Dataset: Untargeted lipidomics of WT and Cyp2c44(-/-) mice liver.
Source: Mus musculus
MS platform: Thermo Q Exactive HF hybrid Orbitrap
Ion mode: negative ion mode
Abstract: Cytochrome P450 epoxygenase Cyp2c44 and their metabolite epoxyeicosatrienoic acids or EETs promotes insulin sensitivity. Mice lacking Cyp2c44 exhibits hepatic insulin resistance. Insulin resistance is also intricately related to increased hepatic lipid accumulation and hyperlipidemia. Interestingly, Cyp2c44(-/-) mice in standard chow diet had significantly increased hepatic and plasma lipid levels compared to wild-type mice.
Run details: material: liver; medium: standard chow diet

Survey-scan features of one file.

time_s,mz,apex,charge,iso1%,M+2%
532,1211.751,2.2e5,-,-,-
532,1548.108,2.1e5,1,82,-
532,712.528,1.7e5,-,-,-
533,908.638,1.2e6,1,52,-
533,1494.092,1.1e6,1,77,-
533,1503.100,5.5e5,1,54,-
533,815.631,5.3e5,-,-,-
533,840.573,3.5e5,1,46,-
533,1528.124,3.2e5,1,80,91
533,1547.124,3.2e5,-,-,-
533,619.603,2.9e5,1,44,-
533,686.573,2.8e5,-,-,-
533,1551.118,2.8e5,-,-,-
533,762.707,2.7e5,-,-,-
533,679.625,2.7e5,-,-,-
533,1532.097,2.4e5,1,102,-
533,810.603,2.2e5,-,-,-
533,717.677,2.0e5,1,50,-
533,814.597,2.0e5,-,-,-
533,852.573,1.6e5,-,-,-
533,217.108,7.7e4,-,-,-
534,870.624,1.1e6,1,53,-
534,802.563,8.4e5,-,-,-
534,1468.891,5.2e5,1,86,-
534,620.525,3.7e5,-,-,-
534,628.552,3.6e5,1,45,-
534,1588.165,2.8e5,1,92,-
534,704.525,1.9e5,-,-,-
534,891.593,1.8e5,1,70,-
534,649.613,1.4e5,-,-,-
534,707.655,1.4e5,1,47,-
534,828.573,1.3e5,-,-,-
534,300.970,9.1e4,-,-,-
534,862.558,8.5e4,-,-,-
536,1556.163,5.1e5,1,87,52
536,1582.178,5.0e5,1,95,53
536,208.159,4.0e5,-,-,-
536,1541.170,3.5e5,-,-,-
536,622.542,3.0e5,-,-,-
536,1489.146,2.9e5,-,-,-
536,1569.181,2.6e5,-,-,-
536,941.614,1.4e5,-,-,-
537,647.635,1.1e6,1,45,-
537,677.646,8.9e5,1,56,-
537,674.514,8.2e5,-,-,-
537,1594.200,7.7e5,1,96,-
537,865.581,7.4e5,-,-,-
537,1425.115,7.4e5,1,94,-
537,208.153,7.1e5,-,-,-
537,1451.132,6.2e5,1,116,-
537,900.595,5.0e5,1,48,-
537,890.631,4.9e5,-,-,-
537,208.404,3.4e5,-,-,-
537,918.659,2.7e5,-,-,-
537,1515.160,2.7e5,-,-,-
537,823.584,2.4e5,1,64,-
537,786.604,2.0e5,-,-,-
537,652.551,9.7e4,-,-,-
538,812.582,8.4e5,-,-,-
538,866.589,7.4e5,1,46,-
538,765.563,6.1e5,-,-,-
538,649.649,4.9e5,1,51,-
538,676.529,3.8e5,-,-,-
538,509.494,3.7e5,1,38,-
538,689.646,2.8e5,1,56,-
538,451.453,2.4e5,-,-,-
538,861.673,1.8e5,-,-,-
538,743.693,1.7e5,-,-,-
538,835.533,1.7e5,-,-,-
538,721.672,1.6e5,-,-,-
538,887.643,1.0e5,-,-,-
538,861.751,1.0e5,-,-,-
538,227.129,8.7e4,-,-,-
539,731.694,7.9e5,1,55,-
539,691.661,6.2e5,1,57,15
539,523.510,6.1e5,1,40,-
539,761.704,5.8e5,-,-,-
539,775.719,5.2e5,1,55,-
539,783.574,5.1e5,-,-,-
539,805.725,3.8e5,1,61,-
539,537.526,3.5e5,1,26,-
539,747.688,2.5e5,1,63,-
539,787.719,2.3e5,-,-,-
539,719.657,2.2e5,1,42,-
539,1161.737,2.1e5,-,-,-
539,645.619,2.1e5,-,-,-
539,213.916,1.9e5,-,-,-
539,549.526,1.8e5,-,-,-
539,1579.219,1.8e5,-,-,-
539,1591.246,1.7e5,-,-,-
539,877.786,1.7e5,1,50,-
539,693.532,1.7e5,-,-,-
539,903.798,1.6e5,-,-,-
539,661.614,1.4e5,-,-,-
539,705.641,1.3e5,-,-,-
539,1022.727,1.3e5,-,-,-
539,835.737,1.3e5,-,-,-
539,846.763,1.3e5,-,-,-
539,863.767,1.2e5,-,-,-
539,875.768,1.2e5,1,89,-
539,733.673,1.2e5,-,-,-
539,889.782,1.2e5,-,-,-
539,801.736,1.1e5,-,-,-
539,792.717,9.0e4,-,-,-
539,675.629,8.0e4,-,-,-
539,329.161,7.6e4,-,-,-
540,1072.738,9.4e5,1,66,-
540,749.703,5.1e5,1,55,-
540,1555.217,4.9e5,-,-,-
540,1213.768,4.2e5,1,80,28
540,769.619,2.9e5,-,-,-
540,598.542,2.7e5,-,-,-
540,897.635,2.3e5,-,-,-
540,207.412,2.1e5,-,-,-
540,300.966,2.0e5,-,-,-
540,1559.180,1.5e5,-,-,-
540,819.620,1.4e5,-,-,-
540,568.531,9.8e4,-,-,-
541,1503.187,1.2e6,-,-,-
541,885.640,9.4e5,1,30,-
541,1529.202,9.3e5,1,87,46
541,743.602,5.7e5,-,-,-
541,200.908,3.7e5,-,-,-
541,896.637,1.5e5,-,-,-
542,1263.832,9.5e5,1,78,-
542,934.655,7.5e5,-,-,-
542,894.660,6.6e5,1,52,-
542,714.544,5.7e5,1,45,-
542,763.719,5.2e5,1,46,-
542,826.643,5.0e5,1,49,-
542,1103.732,4.4e5,-,-,-
542,777.735,4.0e5,1,69,-
542,713.537,3.6e5,-,-,-
542,866.628,3.5e5,-,-,-
542,698.550,3.4e5,-,-,-
542,1479.956,2.7e5,1,79,64
542,741.594,2.4e5,-,-,-
542,766.575,2.3e5,-,-,-
542,767.608,2.2e5,-,-,-
542,1537.206,2.2e5,-,-,-
542,740.561,1.5e5,-,-,-
542,1105.741,1.4e5,-,-,-
542,791.712,1.3e5,-,-,-
543,885.551,1.1e6,1,52,-
543,600.513,7.1e5,-,-,-
543,872.639,6.5e5,1,41,-
543,1074.751,4.0e5,1,78,-
543,808.587,3.7e5,1,48,-
543,834.529,3.0e5,-,-,-
543,678.529,2.7e5,-,-,-
543,856.608,2.0e5,-,-,-
543,763.683,1.6e5,-,-,-
544,870.656,1.0e6,1,54,-
544,1048.738,7.9e5,1,67,-
544,936.671,5.7e5,1,53,-
544,732.555,5.4e5,1,50,-
544,826.561,4.3e5,1,49,-
544,850.562,4.1e5,1,53,-
544,1463.961,3.4e5,1,86,45
544,783.637,3.0e5,-,-,-
544,738.509,3.0e5,-,-,-
544,878.593,3.0e5,1,58,-
544,998.730,2.8e5,-,-,-
544,788.524,2.5e5,1,58,-
544,714.509,2.4e5,-,-,-
544,807.742,1.9e5,-,-,-
544,842.633,1.7e5,-,-,-
544,214.969,1.4e5,-,-,-
544,799.597,1.0e5,-,-,-
544,245.103,8.5e4,-,-,-
546,673.651,6.7e5,1,48,-
546,1590.292,5.8e5,-,-,-
546,712.567,5.4e5,-,-,-
546,833.799,1.9e5,-,-,-
546,874.681,1.2e5,-,-,-
547,803.750,1.1e6,1,54,-
547,721.671,7.8e5,1,49,-
547,1050.753,6.6e5,1,69,-
547,872.684,5.2e5,-,-,-
547,784.587,4.7e5,1,50,-
547,759.725,4.1e5,1,52,-
547,808.621,3.0e5,-,-,-
547,765.730,1.1e5,-,-,-
547,273.098,9.6e4,-,-,-
547,1013.732,8.6e4,-,-,-
547,375.167,7.7e4,-,-,-
548,773.740,9.4e5,1,63,-
548,551.542,9.3e5,1,38,-
548,565.557,9.1e5,1,38,-
548,661.651,8.2e5,1,57,24
548,708.615,8.2e5,1,43,-
548,405.302,7.7e5,1,26,-
548,682.600,7.7e5,1,47,-
548,789.735,6.0e5,1,64,-
548,847.775,4.3e5,1,57,-
548,1190.772,3.7e5,-,-,-
548,861.791,3.6e5,1,60,-
548,785.742,3.6e5,-,-,-
548,819.743,3.4e5,1,61,-
548,255.233,3.2e5,1,22,-
548,815.789,2.8e5,-,-,-
548,1056.739,2.8e5,1,53,-
548,889.822,2.7e5,1,71,-
548,761.738,2.5e5,-,-,-
548,1081.747,2.4e5,-,-,-
548,591.572,2.3e5,-,-,-
548,1030.729,2.1e5,1,72,-
548,871.815,2.1e5,-,-,-
548,833.758,2.1e5,1,51,-
548,706.602,2.1e5,-,-,-
548,887.806,2.0e5,1,62,-
548,762.600,2.0e5,1,71,-
548,863.808,2.0e5,-,-,-
548,917.816,2.0e5,1,57,-
548,919.836,1.9e5,1,48,-
548,859.775,1.9e5,-,-,-
548,845.759,1.8e5,-,-,-
548,901.823,1.8e5,1,63,-
548,843.782,1.8e5,-,-,-
548,875.808,1.6e5,-,-,-
548,945.847,1.5e5,1,75,-
548,577.557,1.5e5,-,-,-
548,273.135,1.4e5,-,-,-
548,905.817,1.4e5,-,-,-
548,859.851,1.3e5,-,-,-
548,563.541,1.3e5,-,-,-
548,283.192,1.3e5,-,-,-
548,763.755,1.2e5,-,-,-
548,873.788,1.1e5,-,-,-
548,931.828,1.1e5,-,-,-
548,771.723,1.1e5,-,-,-
548,579.536,1.0e5,-,-,-
548,331.141,9.1e4,-,-,-
548,403.198,9.1e4,-,-,-
548,961.840,8.6e4,-,-,-
548,935.828,8.2e4,-,-,-
549,691.696,1.1e6,-,-,-
549,702.545,9.8e5,-,-,-
549,990.712,8.9e5,1,57,-
549,782.605,8.5e5,-,-,-
549,814.643,6.3e5,1,53,-
549,845.798,5.5e5,1,58,23
549,680.583,5.4e5,-,-,-
549,726.627,4.3e5,-,-,-
549,848.658,3.8e5,-,-,-
549,791.749,3.5e5,1,43,-
549,829.766,2.8e5,-,-,-
549,903.841,2.7e5,-,-,-
549,859.812,2.6e5,-,-,-
549,735.688,2.3e5,-,-,-
549,929.855,1.5e5,-,-,-
549,593.551,1.5e5,-,-,-
549,607.568,1.5e5,-,-,-
549,947.865,1.4e5,-,-,-
549,959.865,1.4e5,-,-,-
550,863.687,9.4e5,1,50,-
550,925.664,8.6e5,-,-,-
550,214.420,8.1e5,-,-,-
550,756.591,7.5e5,1,51,-
550,861.687,6.6e5,-,-,-
550,704.559,6.3e5,-,-,-
550,214.427,5.1e5,-,-,-
550,849.647,2.8e5,-,-,-
550,844.610,2.8e5,-,-,-
550,214.677,2.7e5,-,-,-
551,798.604,9.8e5,1,46,-
552,207.916,1.1e6,2,14,-
552,208.167,5.3e5,-,-,-
552,819.783,1.6e5,1,70,-
554,769.624,1.2e6,1,51,-
554,821.633,9.1e5,1,44,28
554,207.922,8.7e5,2,15,-
554,899.647,8.6e5,1,55,13
554,746.571,8.0e5,1,48,-
554,787.757,6.4e5,1,77,-
554,789.770,6.0e5,-,-,-
554,1477.267,5.7e5,-,-,-
554,758.592,4.5e5,1,53,-
554,208.173,4.4e5,-,-,-
554,696.613,3.0e5,1,53,-
554,644.596,2.7e5,-,-,-
555,1026.753,9.5e5,1,59,-
555,732.577,5.4e5,1,46,-
555,618.579,4.1e5,-,-,-
555,1076.768,3.5e5,-,-,-
555,681.577,3.5e5,-,-,-
555,1453.263,3.2e5,-,-,-
555,670.599,3.0e5,1,49,-
555,1078.776,1.3e5,-,-,-
555,280.237,8.3e4,-,-,-
555,283.119,7.7e4,-,-,-
556,654.561,7.6e5,1,61,40
556,1052.770,6.3e5,1,75,-
556,628.544,5.9e5,-,-,-
556,706.561,3.7e5,-,-,-
556,1466.270,3.6e5,-,-,-
556,808.624,3.1e5,-,-,-
556,854.593,2.9e5,-,-,-
556,826.563,2.4e5,-,-,-
556,592.567,2.2e5,-,-,-
556,259.119,1.4e5,-,-,-
556,1058.753,1.3e5,-,-,-
556,849.789,8.7e4,-,-,-
557,820.646,1.1e6,-,-,-
557,715.697,4.6e5,1,52,-
557,689.681,3.9e5,1,56,-
557,786.603,3.4e5,-,-,-
557,940.699,1.7e5,-,-,-
557,778.563,1.1e5,-,-,-
557,879.596,7.6e4,-,-,-
558,888.671,1.2e6,1,64,-
558,211.420,8.0e5,-,-,-
558,913.664,8.0e5,-,-,-
558,835.648,7.6e5,1,52,-
558,763.718,5.6e5,1,48,-
558,1002.753,5.1e5,1,64,-
558,938.688,4.9e5,-,-,-
558,211.426,4.8e5,-,-,-
558,211.671,4.1e5,-,-,-
558,1479.280,3.3e5,1,108,-
558,976.739,3.3e5,1,69,-
558,875.692,3.1e5,-,-,-
558,211.677,2.6e5,-,-,-
558,801.771,2.3e5,1,61,-
558,1083.764,1.1e5,-,-,-
559,1018.743,9.6e5,1,61,-
559,761.740,8.8e5,1,58,-
559,862.655,8.4e5,1,62,-
559,668.577,8.1e5,-,-,-
559,815.787,7.3e5,1,55,-
559,790.540,6.4e5,1,47,-
559,704.621,6.2e5,-,-,-
559,766.540,5.4e5,-,-,-
559,703.697,5.3e5,1,53,15
559,874.699,5.1e5,-,-,-
559,802.562,5.1e5,-,-,-
559,804.577,4.2e5,1,43,-
559,730.576,3.8e5,-,-,-
559,830.597,3.7e5,-,-,-
559,746.593,3.5e5,-,-,-
559,782.608,3.5e5,1,54,-
559,763.512,3.0e5,-,-,-
559,784.624,2.8e5,-,-,-
559,632.594,2.7e5,-,-,-
559,827.789,1.9e5,-,-,-
559,1010.760,1.6e5,-,-,-
559,579.572,1.5e5,1,51,-
559,809.628,1.5e5,-,-,-
559,987.894,1.3e5,1,57,-
559,905.858,1.2e5,-,-,-
559,619.604,1.1e5,-,-,-
559,943.871,1.0e5,-,-,-
559,827.566,9.9e4,-,-,-
559,213.077,9.3e4,-,-,-
559,740.522,8.5e4,-,-,-
559,856.605,7.8e4,-,-,-
559,1466.977,7.8e4,-,-,-
559,901.897,7.6e4,-,-,-
560,817.803,1.1e6,1,56,11
560,1028.770,9.7e5,1,64,-
560,757.624,7.9e5,-,-,-
560,733.743,7.2e5,1,43,-
560,669.579,7.1e5,1,53,-
560,593.588,6.3e5,1,34,-
560,915.690,5.9e5,-,-,-
560,847.813,5.0e5,1,55,-
560,833.796,4.7e5,1,55,-
560,607.605,4.2e5,1,54,-
560,978.755,3.9e5,-,-,-
560,891.719,3.7e5,1,59,-
560,873.827,3.6e5,1,77,-
560,1467.285,3.1e5,1,95,-
560,903.839,2.9e5,1,67,-
560,826.633,2.9e5,1,58,-
560,984.743,2.7e5,-,-,-
560,890.825,2.2e5,1,47,-
560,777.733,2.1e5,-,-,-
560,745.708,2.0e5,1,40,-
560,633.619,1.6e5,-,-,-
560,917.856,1.4e5,-,-,-
560,929.851,1.4e5,-,-,-
560,961.880,1.4e5,-,-,-
560,913.858,1.3e5,-,-,-
560,311.224,1.2e5,-,-,-
560,947.863,1.2e5,-,-,-
560,729.714,1.1e5,1,70,-
560,315.146,8.9e4,-,-,-
560,813.773,7.9e4,-,-,-
560,1005.907,7.8e4,-,-,-
560,231.088,7.7e4,-,-,-
562,800.619,8.5e5,1,43,-
562,861.827,2.2e5,-,-,-
562,1443.934,1.9e5,-,-,-
563,849.663,9.6e5,1,48,38
563,214.930,9.4e5,-,-,-
563,214.924,8.6e5,-,-,-
563,927.680,8.5e5,1,51,19
563,829.802,5.5e5,1,49,-
563,860.794,5.1e5,-,-,-
563,215.181,4.9e5,-,-,-
